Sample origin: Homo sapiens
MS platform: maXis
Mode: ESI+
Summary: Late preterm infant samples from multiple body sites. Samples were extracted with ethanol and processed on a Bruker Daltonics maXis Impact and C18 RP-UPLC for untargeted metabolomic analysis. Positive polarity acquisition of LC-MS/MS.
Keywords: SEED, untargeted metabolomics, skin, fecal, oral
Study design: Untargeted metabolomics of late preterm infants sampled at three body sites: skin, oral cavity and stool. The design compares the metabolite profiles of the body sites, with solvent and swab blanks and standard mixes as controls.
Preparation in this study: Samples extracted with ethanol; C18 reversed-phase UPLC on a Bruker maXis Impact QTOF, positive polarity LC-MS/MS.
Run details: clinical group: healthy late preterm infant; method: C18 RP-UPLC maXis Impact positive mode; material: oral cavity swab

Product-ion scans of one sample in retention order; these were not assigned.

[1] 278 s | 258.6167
(95.054,4)|(105.039,85)
(106.041,7)|(160.999,15)
(163.084,25)|(164.089,4)
(179.011,34)|(180.014,4)
(191.070,5)|(197.023,66)
(198.026,5)|(215.033,100)
(216.038,9)|(233.044,6)

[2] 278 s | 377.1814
(105.039,27)|(160.999,7)
(179.012,22)|(191.070,11)
(197.022,38)|(197.094,25)
(206.099,14)|(209.079,11)
(215.034,69)|(216.038,8)
(258.115,100)|(277.089,8)
(295.101,45)|(313.111,25)

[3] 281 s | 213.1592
(77.044,16)|(79.058,21)
(81.074,46)|(91.059,30)
(93.075,45)|(95.054,25)
(95.091,15)|(105.040,100)
(105.076,18)|(107.090,19)
(131.094,17)|(133.108,19)
(135.123,16)|(149.067,39)

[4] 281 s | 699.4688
(287.131,2)|(351.200,3)
(353.247,4)|(366.157,2)
(367.225,5)|(369.213,37)
(370.217,8)|(371.214,2)
(387.223,100)|(388.227,19)
(389.229,2)|(699.469,13)

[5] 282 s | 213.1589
(77.043,15)|(79.060,23)
(81.074,14)|(91.058,13)
(93.074,14)|(95.054,18)
(95.091,22)|(105.039,100)
(105.076,8)|(110.981,8)
(119.091,9)|(128.994,7)
(135.124,12)|(149.066,61)

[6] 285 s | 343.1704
(93.076,3)|(105.038,100)
(106.042,8)|(109.107,4)
(135.125,3)|(137.104,4)
(139.083,3)|(149.066,6)
(163.083,99)|(164.087,10)
(197.024,3)|(237.111,5)
(247.098,3)|(291.213,3)

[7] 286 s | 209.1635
(95.055,10)|(105.039,100)
(105.075,8)|(106.042,6)
(109.070,5)|(149.067,37)
(169.085,11)|(193.087,9)

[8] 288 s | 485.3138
(125.103,7)|(158.088,10)
(159.124,9)|(213.173,10)
(227.152,14)|(261.058,10)
(295.258,8)|(319.254,17)
(320.258,7)|(337.268,47)
(338.274,9)|(412.304,100)
(413.309,23)|(430.315,16)

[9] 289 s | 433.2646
(83.091,6)|(97.106,20)
(107.091,11)|(125.103,57)
(135.086,8)|(153.097,6)
(171.110,33)|(189.122,57)
(227.139,87)|(228.143,13)
(245.150,100)|(246.153,12)
(397.242,12)|(415.254,10)

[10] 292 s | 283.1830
(107.055,100)|(108.058,8)
(121.071,3)|(133.071,10)
(147.088,10)|(189.135,2)

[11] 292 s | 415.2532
(81.075,6)|(83.089,14)
(97.106,39)|(107.090,16)
(125.102,100)|(126.107,13)
(135.088,9)|(153.099,13)
(171.111,27)|(189.121,41)
(227.139,57)|(228.142,9)
(261.124,9)|(415.250,30)

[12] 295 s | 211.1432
(77.044,7)|(81.074,6)
(91.058,8)|(95.054,18)
(95.087,4)|(105.039,100)
(105.076,6)|(149.067,74)
(150.070,5)|(151.118,5)

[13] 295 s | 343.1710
(105.039,97)|(106.042,8)
(123.085,7)|(149.068,6)
(154.071,5)|(155.080,7)
(156.088,63)|(157.094,15)
(163.083,100)|(164.087,9)
(193.133,5)|(204.052,7)
(277.157,5)|(341.249,5)

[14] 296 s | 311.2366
(79.059,7)|(93.075,7)
(95.055,11)|(97.070,7)
(105.039,54)|(105.075,8)
(107.091,10)|(111.050,7)
(121.107,8)|(125.066,7)
(139.118,8)|(149.067,100)
(215.032,7)|(293.224,14)

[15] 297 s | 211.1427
(77.044,9)|(81.073,5)
(83.052,5)|(91.060,8)
(93.074,6)|(95.053,18)
(105.039,100)|(106.043,9)
(107.091,7)|(133.107,5)
(149.067,56)|(150.072,10)
(203.069,6)

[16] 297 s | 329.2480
(93.075,4)|(95.090,5)
(105.039,24)|(109.107,10)
(119.089,4)|(133.108,5)
(139.118,13)|(149.067,100)
(151.117,4)|(155.115,6)
(157.129,13)|(173.125,5)
(275.215,5)|(293.227,9)

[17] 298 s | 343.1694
(95.090,6)|(105.038,100)
(106.042,9)|(109.109,4)
(119.092,3)|(149.068,4)
(151.082,3)|(156.087,11)
(157.097,4)|(163.084,97)
(164.086,11)|(215.030,3)
(247.095,5)|(293.229,4)

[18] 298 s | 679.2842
(247.096,3)|(285.114,8)
(337.120,52)|(338.123,12)
(349.214,4)|(351.231,14)
(352.233,3)|(353.247,12)
(365.153,100)|(365.212,2)
(366.156,26)|(367.160,2)
(385.209,3)|(387.227,6)

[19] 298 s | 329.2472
(95.054,4)|(95.090,5)
(105.038,27)|(109.107,7)
(123.087,5)|(139.120,8)
(147.125,4)|(149.067,100)
(149.103,5)|(157.131,5)
(175.121,6)|(193.132,13)
(211.143,17)|(293.225,12)

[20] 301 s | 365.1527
(95.087,5)|(105.038,10)
(105.075,6)|(125.102,6)
(133.106,5)|(149.066,6)
(149.102,7)|(161.140,5)
(215.035,11)|(243.110,6)
(247.095,8)|(363.191,8)
(363.231,13)|(365.154,100)

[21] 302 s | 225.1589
(91.059,6)|(95.053,8)
(105.039,9)|(109.070,9)
(109.105,7)|(121.105,7)
(149.068,8)|(149.102,13)
(165.135,7)|(168.087,6)
(177.100,12)|(195.111,24)
(210.133,26)|(225.159,100)

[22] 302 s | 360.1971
(81.074,4)|(105.039,94)
(106.040,4)|(109.108,4)
(133.108,4)|(137.102,5)
(149.029,6)|(149.066,29)
(150.072,5)|(163.084,100)
(164.088,15)|(193.059,3)
(197.021,5)|(215.034,3)

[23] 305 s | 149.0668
(77.043,25)|(95.054,35)
(96.058,3)|(99.010,3)
(105.041,100)|(106.045,7)
(149.067,14)

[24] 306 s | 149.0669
(77.042,23)|(78.047,3)
(95.054,32)|(105.015,5)
(105.039,100)|(106.044,8)
(149.066,12)

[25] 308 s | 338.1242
(105.040,31)|(105.073,27)
(121.072,19)|(121.107,19)
(147.127,20)|(149.066,34)
(153.098,20)|(163.086,23)
(197.025,19)|(215.032,50)
(318.264,23)|(336.199,19)
(336.266,19)|(338.124,100)

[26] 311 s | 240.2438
(77.044,4)|(85.106,6)
(95.091,4)|(105.038,79)
(106.040,6)|(109.105,11)
(119.089,4)|(123.120,4)
(141.100,4)|(163.083,22)
(183.183,15)|(197.020,6)
(237.112,5)|(240.244,100)

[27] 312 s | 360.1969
(95.055,3)|(95.091,3)
(105.038,61)|(106.042,7)
(109.108,4)|(123.087,3)
(133.110,4)|(135.087,3)
(153.098,4)|(163.083,100)
(164.087,13)|(215.032,4)
(227.071,4)|(229.089,3)

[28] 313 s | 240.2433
(81.072,8)|(95.056,6)
(105.039,100)|(106.043,6)
(163.083,24)|(183.182,7)
(215.033,7)|(240.243,26)

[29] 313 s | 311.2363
(95.090,7)|(105.038,39)
(105.074,5)|(107.089,5)
(109.106,6)|(121.107,6)
(135.086,6)|(137.068,11)
(149.067,100)|(149.105,6)
(159.123,5)|(215.034,7)
(275.208,8)|(309.266,5)

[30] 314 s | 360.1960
(93.075,5)|(105.039,68)
(106.043,7)|(147.124,4)
(149.064,8)|(153.094,3)
(155.114,4)|(163.052,5)
(163.083,100)|(164.086,11)
(167.114,4)|(209.067,4)

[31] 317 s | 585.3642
(123.121,15)|(159.073,10)
(176.102,6)|(201.138,6)
(216.133,100)|(217.136,9)
(227.153,6)|(242.149,7)
(337.118,7)|(347.197,6)
(371.236,15)|(583.268,11)
(583.374,13)|(585.364,35)

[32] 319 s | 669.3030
(169.106,11)|(227.153,16)
(287.178,9)|(337.121,13)
(353.214,9)|(353.248,10)
(369.183,8)|(429.213,11)
(489.230,12)|(549.256,24)
(609.281,56)|(610.286,13)
(667.397,8)|(669.304,100)

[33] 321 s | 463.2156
(93.076,5)|(105.039,6)
(125.102,4)|(135.084,4)
(147.122,4)|(233.087,6)
(247.102,4)|(285.081,4)
(347.128,28)|(348.136,5)
(461.232,4)|(461.271,10)
(461.304,8)|(463.215,100)

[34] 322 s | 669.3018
(337.120,45)|(338.126,12)
(353.215,29)|(353.245,22)
(369.189,13)|(371.227,22)
(429.205,14)|(489.232,18)
(549.256,35)|(550.261,17)
(609.281,58)|(610.286,21)
(667.366,14)|(669.305,100)

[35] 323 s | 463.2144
(135.124,6)|(145.108,5)
(149.067,4)|(189.127,6)
(227.141,10)|(243.098,13)
(255.169,5)|(347.124,17)
(389.246,5)|(443.261,5)
(443.288,4)|(460.354,7)
(461.305,19)|(463.214,100)

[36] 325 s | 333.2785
(81.074,3)|(95.088,2)
(97.106,2)|(105.038,28)
(107.091,3)|(109.106,4)
(121.108,3)|(149.067,100)
(150.070,13)|(201.053,3)
(215.034,3)|(219.064,3)
(237.078,6)|(331.205,2)

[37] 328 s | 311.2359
(79.058,4)|(93.075,7)
(95.089,6)|(105.039,38)
(105.074,6)|(107.090,11)
(109.107,6)|(121.107,8)
(125.100,6)|(131.092,6)
(133.110,5)|(137.102,5)
(149.066,100)|(275.214,7)

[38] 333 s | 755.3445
(157.108,5)|(227.136,6)
(253.171,14)|(313.194,9)
(437.212,6)|(455.228,5)
(575.269,8)|(635.299,17)
(636.292,8)|(695.249,6)
(695.319,56)|(696.327,17)
(697.324,6)|(755.345,100)

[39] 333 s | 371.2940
(79.058,4)|(105.038,9)
(107.090,6)|(109.106,5)
(131.093,5)|(135.086,6)
(151.120,6)|(215.030,5)
(231.067,5)|(247.095,5)
(263.089,4)|(335.203,5)
(369.278,10)|(371.295,100)

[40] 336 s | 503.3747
(121.107,2)|(145.106,2)
(149.066,3)|(155.113,2)
(203.151,1)|(233.087,3)
(261.124,3)|(319.205,2)
(467.330,2)|(475.129,2)
(501.261,2)|(501.301,4)
(501.354,6)|(503.378,100)

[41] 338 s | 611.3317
(125.101,2)|(189.120,2)
(211.103,6)|(227.140,4)
(267.168,2)|(337.119,3)
(365.154,3)|(423.220,18)
(424.224,3)|(437.237,13)
(438.239,3)|(609.267,2)
(609.366,4)|(611.331,100)

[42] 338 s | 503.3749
(105.039,3)|(133.106,2)
(135.123,3)|(147.122,3)
(151.083,2)|(215.034,2)
(233.089,3)|(261.120,3)
(267.172,2)|(285.077,3)
(501.260,4)|(501.308,11)
(501.359,15)|(503.377,100)

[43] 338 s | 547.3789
(125.100,6)|(149.140,4)
(171.110,4)|(189.121,5)
(227.137,6)|(233.092,12)
(245.149,5)|(335.237,8)
(337.067,4)|(337.119,100)
(338.122,24)|(387.250,5)
(431.294,5)|(545.368,31)

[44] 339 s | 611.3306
(107.089,3)|(149.066,4)
(211.103,5)|(227.140,6)
(337.121,7)|(353.216,3)
(385.211,3)|(399.095,7)
(423.219,11)|(424.224,5)
(437.233,9)|(608.406,4)
(609.372,8)|(611.333,100)

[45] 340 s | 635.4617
(319.201,3)|(321.213,3)
(335.238,4)|(337.121,16)
(337.248,3)|(338.127,5)
(365.153,6)|(369.214,4)
(371.227,4)|(597.311,4)
(633.313,3)|(633.384,7)
(633.448,14)|(635.462,100)

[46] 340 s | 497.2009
(83.090,2)|(89.065,2)
(111.121,2)|(133.094,2)
(135.124,2)|(149.064,2)
(157.090,2)|(233.089,30)
(234.091,6)|(261.121,2)
(381.111,35)|(382.113,7)
(495.306,2)|(497.200,100)

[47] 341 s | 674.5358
(89.064,6)|(133.092,12)
(163.082,18)|(177.120,9)
(335.236,12)|(337.120,54)
(338.123,4)|(351.232,5)
(361.214,5)|(363.232,8)
(365.153,100)|(366.158,9)
(639.489,6)|(674.534,5)

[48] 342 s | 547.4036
(145.110,4)|(149.066,4)
(193.131,4)|(233.088,11)
(234.094,3)|(261.119,4)
(335.231,7)|(337.120,70)
(337.241,4)|(338.124,21)
(339.126,3)|(545.291,4)
(545.380,23)|(547.404,100)

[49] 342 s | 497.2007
(97.106,3)|(111.086,3)
(129.060,9)|(133.091,4)
(163.083,3)|(233.089,29)
(234.093,3)|(261.124,3)
(277.081,21)|(278.082,3)
(375.156,3)|(381.113,23)
(382.111,5)|(497.201,100)

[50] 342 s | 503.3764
(105.039,2)|(107.088,3)
(155.113,2)|(207.110,2)
(227.140,2)|(277.019,3)
(317.192,3)|(399.171,9)
(417.180,8)|(435.188,4)
(487.369,2)|(501.260,2)
(501.356,18)|(503.378,100)

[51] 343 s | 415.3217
(95.091,3)|(105.039,3)
(109.109,4)|(119.092,3)
(125.102,5)|(131.091,3)
(149.065,7)|(150.071,3)
(151.118,3)|(203.080,3)
(247.107,5)|(263.093,5)
(413.306,25)|(415.322,100)

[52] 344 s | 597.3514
(125.101,4)|(189.120,4)
(211.103,3)|(227.136,5)
(317.182,3)|(337.119,4)
(338.127,3)|(387.249,3)
(407.074,3)|(409.237,25)
(410.244,5)|(437.233,7)
(595.372,22)|(597.351,100)

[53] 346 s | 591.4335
(97.106,3)|(125.102,4)
(227.138,6)|(245.148,4)
(277.188,6)|(337.118,16)
(338.129,3)|(369.211,5)
(371.229,4)|(413.360,5)
(588.390,3)|(589.337,6)
(589.420,20)|(591.433,100)

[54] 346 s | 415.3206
(91.058,4)|(107.091,9)
(117.075,3)|(119.091,100)
(120.095,10)|(133.070,3)
(135.087,19)|(413.306,7)
(415.319,14)

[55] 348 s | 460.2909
(91.057,4)|(107.091,15)
(119.091,100)|(120.095,14)
(129.060,8)|(135.087,58)
(136.090,8)|(149.065,11)
(159.121,4)|(221.124,4)
(233.085,6)|(391.166,6)
(457.333,44)|(458.337,18)

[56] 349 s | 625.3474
(125.103,2)|(211.104,7)
(227.136,4)|(393.989,3)
(415.249,2)|(437.234,21)
(438.238,5)|(478.009,4)
(540.030,11)|(541.032,2)
(558.042,5)|(622.057,100)
(623.060,23)|(625.347,80)

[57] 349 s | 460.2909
(103.060,12)|(107.091,32)
(109.108,14)|(119.090,92)
(121.107,12)|(126.105,15)
(135.087,42)|(233.083,15)
(263.090,12)|(371.229,13)
(391.167,19)|(457.285,26)
(457.336,100)|(458.336,26)

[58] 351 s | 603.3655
(125.102,43)|(153.098,17)
(171.110,29)|(189.121,47)
(227.138,100)|(228.143,21)
(245.149,17)|(365.154,22)
(379.225,14)|(397.240,55)
(415.252,63)|(416.254,18)
(567.339,14)|(585.355,15)

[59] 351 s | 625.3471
(310.193,4)|(393.987,2)
(413.997,2)|(437.233,5)
(456.011,3)|(476.013,3)
(478.013,4)|(540.031,11)
(558.042,4)|(622.057,100)
(623.061,28)|(625.349,14)

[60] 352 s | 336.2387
(93.072,25)|(95.088,34)
(105.037,64)|(106.040,28)
(149.066,100)|(150.071,25)
(163.117,20)|(197.021,25)
(199.070,20)|(215.034,60)
(231.100,22)|(259.183,24)
(261.108,24)|(336.240,91)

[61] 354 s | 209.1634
(91.056,8)|(93.076,9)
(95.052,8)|(105.038,94)
(107.090,11)|(109.103,7)
(121.107,11)|(122.110,8)
(123.124,7)|(133.106,9)
(149.067,36)|(179.115,50)
(194.139,41)|(209.164,100)

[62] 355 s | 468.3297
(86.099,5)|(104.111,21)
(105.116,3)|(109.107,3)
(125.006,7)|(184.082,100)
(185.088,4)|(285.255,6)
(353.216,2)|(450.322,3)
(468.329,13)

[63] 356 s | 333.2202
(105.038,28)|(106.042,3)
(149.067,100)|(150.069,11)
(197.022,3)|(215.035,3)
(331.203,3)|(333.222,6)

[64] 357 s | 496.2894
(95.093,4)|(97.105,5)
(121.106,4)|(133.091,4)
(135.122,5)|(149.140,4)
(184.082,100)|(185.086,5)
(197.198,7)|(261.126,5)
(311.272,69)|(312.274,14)
(493.302,4)|(494.353,4)

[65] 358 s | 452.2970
(97.106,4)|(105.039,6)
(109.106,4)|(121.108,12)
(135.124,9)|(237.234,4)
(247.094,5)|(311.272,100)
(312.275,18)|(351.198,4)
(401.287,5)|(449.241,4)
(449.307,8)|(450.280,4)

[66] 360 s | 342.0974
(95.053,6)|(105.038,100)
(106.042,8)|(149.066,68)
(150.069,5)|(150.991,20)
(163.082,16)|(169.001,10)
(195.019,11)|(212.994,17)
(231.004,6)|(239.010,18)
(265.025,5)|(283.038,22)

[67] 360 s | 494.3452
(105.038,48)|(149.066,75)
(150.069,9)|(184.081,45)
(197.021,8)|(215.032,13)
(267.066,7)|(285.077,11)
(334.111,100)|(335.114,15)
(371.096,14)|(389.108,10)
(475.127,32)|(476.131,11)

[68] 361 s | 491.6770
(105.038,39)|(149.066,61)
(150.070,7)|(184.081,11)
(197.021,7)|(215.032,11)
(267.066,6)|(285.076,9)
(334.111,100)|(335.114,13)
(371.096,12)|(389.107,10)
(475.127,30)|(476.131,8)

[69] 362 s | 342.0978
(95.054,7)|(105.038,100)
(106.042,7)|(149.066,62)
(150.070,6)|(150.991,19)
(163.082,11)|(169.002,10)
(194.983,5)|(195.019,9)
(212.994,18)|(231.005,6)
(239.011,20)|(283.038,21)

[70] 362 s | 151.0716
(77.043,27)|(78.046,3)
(95.054,36)|(96.057,4)
(105.040,100)|(106.043,15)
(149.067,18)

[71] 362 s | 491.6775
(105.038,42)|(149.066,66)
(150.070,7)|(184.082,4)
(197.021,7)|(215.032,11)
(267.066,7)|(285.077,10)
(334.112,100)|(335.114,12)
(371.097,13)|(389.108,10)
(475.127,30)|(476.131,8)

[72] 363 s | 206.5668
(56.970,3)|(77.043,20)
(78.047,3)|(95.054,31)
(96.057,3)|(105.040,100)
(106.048,4)|(117.007,5)
(132.980,3)|(150.992,15)
(161.000,13)|(169.002,18)
(179.009,37)|(197.022,80)

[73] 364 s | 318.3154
(81.074,6)|(83.090,4)
(95.090,9)|(97.105,4)
(105.038,48)|(106.042,29)
(107.091,5)|(109.106,9)
(119.090,4)|(123.122,5)
(133.107,5)|(149.067,100)
(150.070,90)|(151.073,6)

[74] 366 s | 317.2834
(81.074,4)|(83.090,3)
(95.090,6)|(97.106,2)
(105.038,41)|(106.042,3)
(107.091,2)|(109.107,5)
(119.091,2)|(133.108,3)
(147.123,3)|(149.067,100)
(150.070,12)|(161.140,3)

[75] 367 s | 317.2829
(81.073,2)|(95.090,2)
(105.038,38)|(106.042,3)
(109.106,2)|(149.066,100)
(150.070,12)

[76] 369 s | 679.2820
(337.119,47)|(338.123,11)
(365.152,100)|(366.156,20)
(367.161,2)|(367.229,2)
(677.473,3)

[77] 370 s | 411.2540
(91.057,4)|(105.040,9)
(107.093,4)|(133.072,12)
(133.108,4)|(135.123,4)
(149.067,9)|(159.125,6)
(163.117,5)|(201.139,4)
(353.176,6)|(409.230,4)
(411.254,100)

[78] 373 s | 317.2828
(81.075,12)|(83.089,8)
(93.074,6)|(95.090,17)
(97.106,8)|(105.038,37)
(107.091,7)|(109.107,14)
(123.123,8)|(133.107,5)
(141.134,6)|(147.124,6)
(149.067,100)|(150.069,10)

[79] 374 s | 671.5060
(247.096,5)|(261.113,4)
(339.265,3)|(355.231,23)
(356.238,4)|(371.226,8)
(373.243,100)|(374.245,19)
(375.249,3)|(391.254,37)
(392.256,7)|(669.362,7)
(669.494,4)|(671.508,20)

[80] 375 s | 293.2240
(81.074,6)|(95.054,14)
(95.089,5)|(105.075,5)
(119.090,6)|(149.102,7)
(151.119,39)|(163.121,9)
(165.135,7)|(177.099,5)
(177.136,6)|(197.021,6)
(215.031,5)|(293.224,100)

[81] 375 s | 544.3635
(125.003,3)|(184.082,100)
(185.085,8)|(233.089,4)
(261.121,3)|(337.120,15)
(338.125,3)|(544.362,2)

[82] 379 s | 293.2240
(81.074,5)|(91.057,6)
(93.075,7)|(95.053,9)
(95.090,8)|(109.105,7)
(135.084,4)|(151.119,12)
(165.132,7)|(179.012,5)
(184.081,5)|(215.030,6)
(249.198,5)|(293.224,100)

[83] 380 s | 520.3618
(86.101,4)|(104.111,24)
(125.005,7)|(184.081,100)
(185.085,6)|(258.120,3)
(337.287,3)|(502.353,3)
(520.362,16)

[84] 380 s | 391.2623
(91.059,4)|(149.067,8)
(151.118,5)|(163.080,6)
(189.128,4)|(197.023,5)
(277.014,5)|(387.165,5)
(391.262,100)

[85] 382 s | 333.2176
(105.038,28)|(149.066,100)
(150.070,12)|(333.220,5)

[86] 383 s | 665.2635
(311.203,3)|(329.219,3)
(337.119,73)|(337.250,3)
(338.122,16)|(347.228,3)
(351.135,100)|(352.140,20)
(353.138,3)|(357.162,3)
(365.150,4)|(371.228,6)
(663.389,3)|(663.452,5)

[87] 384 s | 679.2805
(337.119,39)|(338.121,10)
(351.136,4)|(365.152,100)
(366.154,18)|(367.158,2)
(677.381,3)|(677.425,3)

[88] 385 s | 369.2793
(81.038,21)|(81.074,18)
(93.074,20)|(95.053,26)
(107.090,30)|(109.105,19)
(133.106,40)|(147.123,27)
(151.119,100)|(161.139,17)
(165.135,31)|(231.220,16)
(249.233,17)|(277.228,62)

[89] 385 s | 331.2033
(105.038,28)|(106.041,2)
(149.066,100)|(150.069,10)
(331.204,3)

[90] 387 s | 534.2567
(105.038,10)|(113.065,3)
(149.066,100)|(150.070,11)
(193.094,9)|(351.160,3)

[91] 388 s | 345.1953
(83.088,3)|(105.038,94)
(106.042,7)|(121.108,2)
(133.109,3)|(163.082,100)
(164.087,13)|(233.065,5)
(289.130,15)|(345.196,29)
